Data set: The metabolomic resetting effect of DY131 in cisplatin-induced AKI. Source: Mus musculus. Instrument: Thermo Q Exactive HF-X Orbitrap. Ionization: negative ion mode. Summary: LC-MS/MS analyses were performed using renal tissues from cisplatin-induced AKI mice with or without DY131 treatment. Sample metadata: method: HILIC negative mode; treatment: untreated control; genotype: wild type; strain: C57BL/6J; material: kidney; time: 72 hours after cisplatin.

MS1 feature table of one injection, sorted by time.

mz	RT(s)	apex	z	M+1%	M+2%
225.168	384	2.8e4	-	-	-
208.934	384	1.3e4	-	-	-
239.077	385	8.1e4	-	-	-
150.041	385	6.2e4	-	-	-
213.051	385	5.0e4	-	-	-
105.018	385	4.6e4	-	-	-
232.013	385	4.2e4	-	-	-
82.953	385	3.4e4	-	-	-
191.019	385	3.0e4	-	-	-
212.092	385	2.7e4	-	-	-
132.867	385	2.5e4	-	-	-
209.045	385	2.3e4	-	-	-
230.066	385	2.0e4	-	-	-
232.924	385	1.8e4	-	-	-
357.088	385	1.7e4	-	-	-
398.123	385	1.5e4	-	-	-
190.036	385	1.4e4	-	-	-
404.104	386	1.0e5	-	-	-
313.104	386	3.9e4	-	-	-
271.093	386	1.9e4	-	-	-
244.093	386	1.9e4	-	-	-
306.171	386	1.5e4	-	-	-
431.071	386	1.2e4	-	-	-
341.108	387	1.5e5	-	-	-
202.035	387	3.6e4	-	-	-
122.975	387	3.3e4	-	-	-
316.078	387	2.2e4	-	-	-
301.104	387	2.0e4	-	-	-
289.059	387	1.6e4	-	-	-
235.181	387	1.1e4	-	-	-
224.022	388	1.4e5	-	-	-
159.065	388	6.6e4	-	-	-
235.953	388	5.1e4	-	-	-
158.045	388	4.0e4	-	-	-
225.064	388	3.6e4	-	-	-
360.035	388	2.3e4	-	-	-
160.910	388	2.1e4	-	-	-
93.033	388	1.3e4	-	-	-
247.989	388	1.2e4	-	-	-
189.978	389	3.2e4	-	-	-
278.176	389	1.5e4	-	-	-
189.076	389	1.5e4	-	-	-
297.003	390	4.4e4	-	-	-
277.086	390	2.7e4	-	-	-
315.081	390	2.3e4	-	-	-
80.964	390	2.0e4	-	-	-
169.992	390	2.0e4	-	-	-
278.000	390	1.8e4	-	-	-
146.016	391	2.0e5	-	-	-
115.039	391	1.3e5	-	-	-
164.038	391	1.3e5	-	-	-
202.083	391	5.0e4	-	-	-
143.070	391	4.8e4	-	-	-
127.014	391	4.5e4	-	-	-
244.130	392	2.1e4	-	-	-
254.015	392	2.1e4	-	-	-
102.055	393	1.7e5	-	-	-
129.055	394	8.6e4	-	-	-
152.034	394	6.8e4	-	-	-
308.098	394	6.3e4	-	-	-
189.087	395	1.7e5	-	-	-
109.039	395	7.9e4	-	-	-
481.163	395	5.2e4	-	-	-
327.181	395	4.3e4	-	-	-
208.056	395	3.2e4	-	-	-
311.169	395	2.9e4	-	-	-
185.081	395	2.8e4	-	-	-
218.006	395	2.0e4	-	-	-
253.093	395	1.4e4	-	-	-
227.064	396	1.4e5	-	-	-
167.043	396	9.3e4	-	-	-
291.131	396	7.8e4	-	-	-
125.034	396	5.4e4	-	-	-
144.581	396	5.2e4	-	-	-
86.024	396	4.6e4	-	-	-
329.086	396	4.0e4	-	-	-
100.003	396	2.8e4	-	-	-
395.116	396	2.1e4	-	-	-
325.184	396	2.1e4	-	-	-
303.233	396	2.0e4	-	-	-
211.083	397	3.7e4	-	-	-
130.086	398	1.8e5	-	-	-
129.018	398	1.6e5	-	-	-
85.028	398	1.3e5	-	-	-
124.039	398	8.3e4	-	-	-
272.086	398	5.6e4	-	-	-
156.066	398	2.7e4	-	-	-
140.034	398	2.5e4	-	-	-
210.007	399	7.3e4	-	-	-
302.135	399	5.3e4	-	-	-
311.037	399	4.1e4	-	-	-
258.071	399	2.3e4	-	-	-
198.087	399	2.2e4	-	-	-
241.217	399	1.6e4	-	-	-
188.067	400	2.3e5	-	-	-
114.018	400	1.7e5	-	-	-
299.097	400	9.9e4	-	-	-
245.113	400	9.4e4	-	-	-
216.023	400	8.9e4	-	-	-
203.103	400	8.9e4	-	-	-
